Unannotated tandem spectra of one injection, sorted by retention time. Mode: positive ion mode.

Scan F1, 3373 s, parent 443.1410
315.2501 4
203.0921 100
185.0661 22
139.0891 13
121.1080 4
71.0140 11
56.9610 6

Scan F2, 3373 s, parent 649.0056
580.9431 45
549.0840 100
540.0700 24
521.8090 57
506.9221 72
482.7870 46
479.9211 36
465.1681 30
464.7720 59
455.9080 61
440.7700 100
439.7791 22
427.7861 38
422.9470 26
413.7251 24
398.6740 96
380.9630 26
380.2761 29
371.7501 23
356.6750 71
352.9590 24
264.2121 24

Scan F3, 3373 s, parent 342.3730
325.9930 11
324.1700 19
314.1020 12
307.3160 12
300.2360 16
296.2621 13
282.2480 11
239.7951 12
223.0851 18
141.0781 14
132.9430 10
100.0600 47
99.0030 88
91.0660 38
83.0670 26
80.9610 20
74.0040 15
73.0370 19
68.9440 16
58.0270 20
56.9441 100
54.9511 15

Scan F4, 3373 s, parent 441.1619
403.7501 9
400.3050 6
399.7640 30
385.7700 7
382.0300 17
371.8761 100
371.4220 32
371.0800 8
357.9420 18
353.1350 29
340.3200 7
335.2241 7
282.9470 6
281.2650 6
276.9141 11
240.9990 6
181.0440 6
123.0470 6
100.0990 18
99.0760 55
58.9961 25
56.9550 7

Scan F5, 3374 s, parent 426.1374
409.0600 9
401.8170 3
384.0121 15
369.9580 6
357.8081 5
355.7300 100
354.9810 4
349.0601 13
325.7801 3
289.2780 4
270.9261 31
229.0350 59
101.0260 10
83.1050 3
70.9951 6

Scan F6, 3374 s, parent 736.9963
718.9011 19
691.5430 19
677.3740 20
659.1140 88
658.6671 18
613.7021 18
584.9150 42
553.2191 49
552.8340 66
532.2970 18
525.9360 70
510.8411 100
483.9471 28
468.8920 35
436.2271 19
426.9000 70
426.5010 26
399.8251 20
384.8210 24
356.8091 41
102.1371 31
74.0921 18

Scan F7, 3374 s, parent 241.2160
223.0750 77
213.0910 51
195.1760 23
185.0370 40
171.0770 25
159.0591 36
153.1440 22
140.9610 29
123.0800 23
121.0660 33
114.0790 21
111.0820 42
107.1130 23
105.1201 44
97.0250 54
95.0301 24
83.0271 67
72.9511 36
70.9690 23
69.0000 80
57.0180 100
55.0030 68

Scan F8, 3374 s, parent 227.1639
209.1181 4
121.0031 3
100.1180 4
95.0941 3
73.0161 19
69.0060 4
56.9770 5
54.9421 100

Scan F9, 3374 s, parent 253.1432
236.1311 17
235.1780 23
228.8881 20
225.1910 18
197.1691 100
179.0821 28
169.0720 16
148.9600 16
141.0130 64
123.0320 38
118.9840 16
109.0061 26
99.0331 90
97.0411 16
95.1070 62
83.0610 22
81.0741 24
70.9680 21
69.0380 39
58.9051 18
56.9781 72
54.9500 19

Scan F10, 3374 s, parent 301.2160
284.9561 30
283.3240 38
282.9900 41
273.1240 26
265.2501 23
257.1690 23
255.0480 97
227.8881 23
213.1350 27
210.9850 72
200.0771 29
173.0340 100
160.9741 34
133.0540 44
113.0720 37
109.1400 75
99.0210 36
83.0130 49
81.0730 23
71.0140 23
58.0210 25
57.0000 52

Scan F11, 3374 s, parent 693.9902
636.1900 9
635.7930 5
586.0110 31
558.8701 5
553.9940 100
552.9641 8
526.9030 38
512.0110 43
484.9160 7
469.8260 32
443.8880 5
442.8150 19
442.1311 7
428.2211 5
427.7550 18
426.8611 7
400.7510 12
399.7561 8
385.8600 16
385.4280 6
384.7580 10
356.9920 5

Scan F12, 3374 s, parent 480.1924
462.5350 25
462.0781 25
413.0431 32
395.9540 36
373.1820 75
371.0840 41
354.0190 40
300.9060 28
299.1480 46
297.1380 43
283.1091 31
241.8940 32
241.0280 79
240.1140 34
228.8740 25
227.9160 27
227.0621 91
223.0891 100
166.9290 71
148.9850 66
142.9970 35
142.0670 38

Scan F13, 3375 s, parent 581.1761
550.1510 14
547.2870 13
540.0991 16
508.0040 45
497.8741 19
465.8521 75
464.5500 22
441.1810 14
437.8570 19
436.8881 15
424.1400 49
423.6950 100
412.1711 48
411.8240 23
410.9990 20
396.9751 31
382.0140 100
380.7280 28
354.1760 37
198.1480 15
197.0490 44
123.0911 25

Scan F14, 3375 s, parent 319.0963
309.3360 7
308.8050 29
273.1801 13
241.1331 11
231.0701 8
225.0480 33
218.7780 8
209.0990 12
148.9530 10
133.0270 8
122.9011 9
121.0190 70
114.1251 9
113.0240 8
99.0001 100
97.0650 8
95.0281 8
87.0790 7
80.9080 8
74.9290 11
56.9790 13
54.9271 8

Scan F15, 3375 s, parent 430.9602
375.0421 5
361.1650 11
360.7880 20
360.2460 4
358.9170 5
320.9120 6
312.7740 4
211.0040 12
208.9341 24
202.1350 4
167.0410 4
149.0300 3
123.0331 4
98.9930 100
91.0380 4
81.0460 4
74.9670 7
72.9980 6

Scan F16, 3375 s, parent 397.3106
379.2600 22
370.0540 39
355.8430 100
333.3650 33
227.0900 36
225.2710 21
197.0141 47
154.8891 25
145.0180 26
127.0320 44
121.0271 25
119.1381 43
108.9580 23
99.0410 22
97.1221 36
94.9720 35
81.0560 62
79.0700 22
71.0781 53
69.0510 24
67.0981 26
56.9611 83

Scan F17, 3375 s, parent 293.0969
275.1670 9
265.1240 7
247.1081 4
237.0441 4
218.9560 6
205.0831 5
197.1180 11
181.1050 4
177.1720 5
173.0481 4
159.0701 4
148.8900 19
131.0790 5
125.0920 4
123.0520 100
101.0601 68
97.0650 4
83.0731 5
81.0890 5
58.9071 11
56.9531 20
55.0200 4

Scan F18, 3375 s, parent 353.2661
335.0830 28
293.0400 13
279.3330 14
275.1530 12
233.0660 20
176.9300 12
157.1470 11
149.0671 20
135.0900 18
109.1431 16
100.0390 50
99.1371 100
97.0070 20
95.0310 15
85.0030 33
83.0311 29
81.0340 17
70.9550 30
68.9560 18
67.0210 14
58.9670 17
57.0100 48

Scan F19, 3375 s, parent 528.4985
511.5581 21
510.4120 32
509.4600 16
475.5431 14
457.4921 15
444.8321 33
443.2291 15
402.6980 52
388.3340 16
375.1331 13
360.9970 14
327.3250 21
311.3120 16
241.2000 13
184.0410 52
161.1651 13
141.0010 16
134.0530 14
125.0090 21
104.0670 41
94.9700 14
85.0340 100

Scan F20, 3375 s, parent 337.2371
319.0580 28
277.2030 78
259.2600 28
249.1830 100
239.0911 20
222.1961 24
221.0580 84
203.0480 21
183.0420 22
175.1591 21
147.1051 27
132.9690 19
121.1340 22
111.0620 20
109.0671 38
95.1340 34
87.1070 59
85.0210 20
82.9480 19
71.0680 28
58.9950 38
56.9580 75

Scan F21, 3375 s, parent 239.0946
222.0820 100
211.9741 10
195.0500 12
194.1710 10
184.1271 21
182.9290 10
180.0861 13
170.1351 19
158.1570 19
136.1020 12
108.9710 18
97.0990 15
95.0770 12
92.0291 24
91.0470 36
89.0330 12
81.0361 11
73.9960 16
72.9531 27
71.0260 13
68.9750 11
57.0480 23

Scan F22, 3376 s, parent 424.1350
407.3221 4
405.9961 8
381.7130 4
368.2881 4
354.8280 4
353.9340 25
352.0730 7
339.2230 4
239.1260 5
176.8241 4
156.0180 3
127.0700 3
122.9600 4
121.0051 3
114.9490 4
110.9740 3
99.0240 100
84.0181 4
58.8890 4
54.9211 4

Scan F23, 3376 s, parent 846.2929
786.4321 20
663.5040 12
621.5201 13
617.8450 20
563.9140 12
511.8960 13
498.9460 13
369.2491 33
317.1710 15
313.1370 18
299.0210 76
295.0020 47
286.0620 14
239.1690 100
224.9131 50
221.1200 46
220.7950 11
183.9620 18
167.0210 25
148.8940 14
123.0621 26
90.9440 11

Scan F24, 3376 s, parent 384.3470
356.7660 100
338.2780 4
328.0240 4
83.0370 5
71.0670 4
58.9630 10
56.9340 4

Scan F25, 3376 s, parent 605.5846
570.5850 100
541.8331 20
514.8380 15
500.1310 14
458.0000 11
455.3350 15
429.4431 17
415.7501 43
346.3770 87
334.6590 10
299.8851 13
299.2220 92
265.3160 23
264.1400 17
151.0251 19
149.0851 14
135.1100 17
123.1570 19
121.0890 27
111.1520 20
93.0670 11
81.0760 26

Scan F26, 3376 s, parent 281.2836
267.0040 100
265.2140 20
264.8630 20
263.1860 15
239.1330 25
221.0260 21
165.1260 13
150.8481 19
149.9210 18
148.8971 18
137.1361 13
111.0331 12
105.1031 13
97.0930 15
95.0390 30
91.0920 74
85.0290 13
83.0640 18
81.0160 21
72.9551 35
71.0670 20
57.0030 70

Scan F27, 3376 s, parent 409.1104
391.3460 21
385.0561 9
380.7110 11
356.7120 40
354.7461 22
352.6801 35
349.9130 8
349.0370 7
322.1431 10
311.2750 8
271.0640 79
238.8500 11
228.9671 100
184.2330 10
120.9750 9
111.0210 8
109.0550 7
100.9950 16
81.0740 21
71.0230 10
66.8991 8
56.9181 15

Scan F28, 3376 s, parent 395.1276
377.1650 32
335.0050 46
308.9670 23
301.0500 100
296.8470 22
293.2521 24
283.0121 23
265.0091 25
225.0980 96
196.9870 77
141.0531 21
136.8980 26
133.1080 31
123.0620 26
120.9740 81
105.0030 29
98.9480 25
97.0681 33
87.1180 24
85.0311 28
70.9200 29
68.9820 39

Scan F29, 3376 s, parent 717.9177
717.9191 39
607.9921 49
593.8990 19
580.9240 39
566.9210 19
565.9750 39
544.9930 19
538.8000 29
537.8510 17
523.7880 28
516.7971 33
512.8800 95
485.5820 20
485.0010 17
470.8250 66
443.8950 20
428.8680 100
401.8070 23
400.8400 20
386.8391 34
358.7000 24
357.8300 23

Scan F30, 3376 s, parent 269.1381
252.2090 4
228.0841 4
210.0140 4
209.1480 4
189.2050 5
186.1371 6
168.1321 4
158.0260 10
154.0460 4
114.0890 4
112.1211 4
111.1510 5
100.0710 44
99.0600 100
96.9900 11
95.0280 8
87.9521 13
81.0850 4
74.0110 4
70.9930 20
57.0170 35
55.9570 11

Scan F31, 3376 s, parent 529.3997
511.8220 4
511.4060 16
184.0860 100
104.1300 69
102.0850 13

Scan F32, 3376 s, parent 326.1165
308.3451 8
284.0721 4
281.2810 5
269.9491 4
248.1501 3
242.0421 100
183.1200 16
164.9530 8
147.0580 5
138.9930 5
121.0520 20
117.0980 15
109.0700 3
99.0010 4
95.0700 6
93.0300 6
88.9551 13
88.0220 16
85.0360 10
61.9240 3
58.9641 40
57.0251 23

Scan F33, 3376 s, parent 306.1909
288.9910 4
287.8380 8
246.1910 5
219.2120 5
211.9730 4
206.0641 5
202.0771 7
201.1871 7
172.8000 7
170.9020 6
169.1040 6
120.0970 6
113.0651 10
111.9440 6
111.1020 5
99.0250 100
87.9780 11
84.1000 5
83.0700 5
73.0400 13
56.9670 9
54.9210 11

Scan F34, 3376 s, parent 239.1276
221.0710 100
203.0710 9
196.8920 8
165.0730 7
163.0190 10
155.0310 9
148.9930 7
133.1181 16
123.0620 17
118.9550 7
109.1070 16
105.0520 35
95.0411 16
91.0731 79
89.0410 27
80.9961 11
73.0361 44
71.0410 7
69.0420 6
66.9930 8
59.0070 7
56.9540 28

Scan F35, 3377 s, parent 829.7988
770.5081 5
700.8340 3
646.3560 11
642.4300 5
590.8070 5
579.5940 3
573.2710 4
570.5900 100
540.2751 4
524.2760 4
523.8931 4
523.5421 21
471.1720 4
340.2500 4
272.2840 4
225.2540 5
222.1031 3
184.0790 44
97.1000 4
85.0270 4
81.0191 6
70.8941 4

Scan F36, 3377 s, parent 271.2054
228.9140 100
215.1561 18
211.1460 22
201.1111 22
197.1240 24
147.0001 37
144.9691 23
142.0481 84
130.0271 18
121.0340 23
119.1100 30
109.0690 39
99.1320 35
95.0600 38
88.1010 60
85.0420 30
83.0060 28
81.0840 28
71.0440 26
69.0520 36
56.9830 52
54.9190 37

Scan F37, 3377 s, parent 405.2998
363.2610 30
318.0020 26
298.0920 68
296.2301 33
242.0750 27
240.1860 27
228.0531 70
227.0680 41
226.0180 63
224.9111 24
223.1920 26
222.8700 28
222.2300 23
220.9510 25
184.1350 34
169.1271 23
167.0140 25
148.9310 100
123.0750 33
102.0961 23
70.9991 85
56.9711 51

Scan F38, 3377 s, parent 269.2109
213.0690 4
209.1141 3
153.0150 3
125.0620 5
111.0090 3
99.0461 100
97.0971 4
95.0300 5
85.0950 3
83.0810 5
81.0520 5
69.0340 6
56.9520 9

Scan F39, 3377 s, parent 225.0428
209.2290 4
121.0620 4
107.0140 4
95.1040 3
83.0510 60
72.9971 23
69.0271 4
56.9800 5
54.9771 100

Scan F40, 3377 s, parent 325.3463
307.2480 28
264.9450 19
229.1231 12
225.0511 15
219.2721 16
211.0991 12
166.9310 10
127.0180 11
123.1240 19
120.9860 15
111.1240 17
109.1040 12
101.0951 12
97.0040 38
95.0270 24
85.0590 34
83.0210 47
71.0561 39
69.0480 41
59.0361 14
56.9240 100
54.9760 12

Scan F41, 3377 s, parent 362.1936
335.2070 5
250.9900 4
149.0330 100
56.9621 40

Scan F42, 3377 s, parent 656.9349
589.0430 16
567.3030 11
561.7900 10
557.3950 9
557.0260 33
546.8640 16
536.0590 21
534.8110 9
532.9810 100
532.6180 10
530.3830 10
519.9261 11
515.1700 11
505.8180 62
493.2381 10
487.8801 14
485.4280 10
466.9100 10
463.8231 19
363.2000 9
360.7850 13
291.1021 9

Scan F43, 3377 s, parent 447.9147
362.2231 84
361.8420 70
360.9920 45
360.4030 14
359.8960 47
342.9771 13
328.0450 26
320.8890 25
223.1210 15
211.1090 33
208.9221 59
169.1120 15
166.8711 20
150.9101 30
149.9591 25
148.9700 36
100.0350 15
98.9841 100
92.0641 13
90.9710 31
73.9251 14
72.9460 40

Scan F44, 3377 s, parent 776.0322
716.0010 72
605.9711 45
591.7180 13
579.1760 22
578.8340 40
564.8740 14
552.9100 24
542.8901 63
526.9020 29
514.8391 55
510.9471 100
510.4991 12
484.8450 15
483.8191 26
469.0880 26
468.7680 41
467.7890 14
441.6830 19
426.8590 64
400.9690 13
384.7690 45
356.8891 17

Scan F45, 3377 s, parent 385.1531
358.9240 19
315.1290 8
301.0041 26
298.8390 16
298.1560 10
297.0950 15
240.9620 52
240.0860 11
239.1230 21
228.9160 15
226.9621 100
226.0900 26
225.0520 62
223.0910 37
221.0470 18
169.1061 9
166.9781 24
151.0500 12
150.0190 7
149.0231 27
91.0670 28
72.9601 21

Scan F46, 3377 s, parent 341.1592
324.9890 28
285.3020 3
269.0370 3
268.1561 3
109.0291 4
99.0331 100
97.0750 4
95.0780 4
93.0110 3
85.0170 4
81.0761 6
74.9780 4
73.0290 71
71.0650 8
68.9480 3
56.9631 15
54.9250 13

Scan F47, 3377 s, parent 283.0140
142.0860 100
88.0660 38
54.9731 10

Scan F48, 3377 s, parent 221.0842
209.0140 14
205.1960 3
180.9991 3
177.0020 8
163.0370 4
149.0831 100
121.0530 3
109.1370 3
107.0340 4
95.0720 4
93.0591 13
91.9841 5
90.9721 23
75.0270 8
73.9980 5
73.0370 23
56.9930 6
44.9350 3

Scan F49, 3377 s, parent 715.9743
606.0160 40
591.8580 22
578.9210 76
564.8970 16
564.0050 17
549.9611 10
542.8701 44
521.8621 12
515.0610 26
514.6741 17
510.9130 100
495.8081 10
483.8040 29
468.8490 88
441.7401 33
426.8490 79
425.6860 12
400.8640 14
399.7610 30
398.8810 13
384.7940 92
356.7290 41

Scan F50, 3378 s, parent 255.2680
212.9780 31
209.1801 20
199.1040 33
195.0200 46
173.0951 29
167.0470 27
142.1011 39
135.1190 36
121.1280 42
114.0530 31
111.1020 26
109.1301 25
98.9461 22
97.0620 60
95.1150 33
93.0670 23
85.0540 32
83.0340 60
71.0450 51
69.0260 79
57.0360 100
54.9330 34

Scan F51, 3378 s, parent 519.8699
496.2440 18
495.8680 100
495.5040 30
493.8940 21
478.2041 40
468.4470 14
459.8700 51
440.0351 21
439.5401 20
436.1421 14
401.4470 13
388.7920 14
385.7171 18
359.9160 19
299.9800 86
299.0250 39
268.0921 14
258.0320 12
239.1670 20
224.9780 26
221.8091 25
148.9541 19

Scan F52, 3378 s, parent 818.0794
818.0890 15
745.6201 10
585.0060 37
552.9360 100
537.7640 13
526.7560 27
525.8901 35
521.8630 17
510.8560 36
498.6530 11
484.7020 13
484.1270 11
474.9380 14
469.0001 10
443.2740 10
426.7750 29
400.2160 10
384.7720 44
356.8740 51
354.9201 13
225.8340 15
184.0041 10

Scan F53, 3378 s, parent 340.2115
323.3941 18
322.0990 20
277.0510 26
267.1371 20
249.2901 16
227.2761 25
213.2690 33
193.0801 24
182.1021 18
164.9551 27
152.9370 15
148.9590 23
122.8990 14
112.0851 17
100.1251 38
96.9840 24
95.0721 18
88.1211 16
82.9860 24
71.0890 24
58.9160 18
56.9950 100

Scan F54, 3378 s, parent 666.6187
608.5140 34
570.5850 36
549.3401 30
517.8420 20
476.8120 17
467.8800 20
371.2711 91
370.2970 88
369.1790 100
283.2421 16
243.1040 22
175.0850 17
161.0830 26
151.0630 21
149.0350 24
146.9701 20
141.9870 19
135.1221 29
109.0790 31
101.9950 54
95.0890 16
83.9930 29

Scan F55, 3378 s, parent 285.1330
271.0470 17
268.9480 100
267.1250 12
243.0730 39
187.0840 13
144.1010 57
143.0320 51
141.9050 23
124.9200 19
123.0590 13
121.0560 17
109.0761 12
98.9750 74
95.1080 17
88.0620 49
85.1041 17
80.9350 19
71.0501 19
68.9560 16
62.8970 13
56.9740 50
54.9950 16

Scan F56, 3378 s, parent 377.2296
361.3960 19
360.4440 10
360.1351 26
343.1130 21
336.1060 100
335.0391 34
322.1291 19
285.2171 10
241.0411 15
205.2370 13
191.0380 14
179.1151 21
163.1930 24
135.1440 10
128.8350 22
108.9731 11
105.0680 15
102.0490 70
99.9690 14
96.0551 11
95.1270 11
88.0281 12

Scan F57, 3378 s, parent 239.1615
221.0110 100
211.0710 8
197.0820 6
183.0950 10
178.9831 5
148.9530 4
147.1050 6
133.0910 9
123.0401 10
109.1171 5
104.9800 17
91.0270 41
88.9200 19
85.0171 4
83.0311 5
73.0360 37
69.0490 6
67.0530 5
58.9210 7
56.9400 16
55.0370 9
42.9221 5

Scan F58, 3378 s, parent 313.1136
226.0600 9
225.0970 63
153.0181 3
150.0040 30
149.0260 43
99.0670 6
92.0711 55
91.0831 100
81.0520 27
56.9450 5
54.9131 52

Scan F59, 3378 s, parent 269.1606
213.1130 5
153.0560 6
125.1650 11
111.0660 3
109.0890 3
99.0760 100
97.0940 6
85.0460 3
83.0110 8
81.0780 7
71.0270 3
69.0850 8
56.9841 13
54.9161 32

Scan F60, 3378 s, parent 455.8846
414.0800 15
413.7090 15
400.0550 4
399.7191 6
385.8170 34
385.3880 6
384.7371 8
371.7950 75
357.7930 100
357.1721 18
356.7141 4
356.1620 9
355.7630 23
355.1801 12
347.7610 7
332.8110 7
319.9951 14
307.0961 5
295.0080 5
294.6760 5
294.1360 6
213.2311 4

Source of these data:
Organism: Homo sapiens
MS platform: Orbitrap Eclipse
Study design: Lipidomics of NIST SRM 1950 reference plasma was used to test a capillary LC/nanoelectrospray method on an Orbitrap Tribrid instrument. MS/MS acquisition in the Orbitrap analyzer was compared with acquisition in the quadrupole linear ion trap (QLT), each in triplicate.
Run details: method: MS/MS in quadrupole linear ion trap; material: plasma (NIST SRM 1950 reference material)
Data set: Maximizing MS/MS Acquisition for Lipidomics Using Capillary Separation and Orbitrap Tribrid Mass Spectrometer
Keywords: lipidomics, nanoLC, tribrid instrument
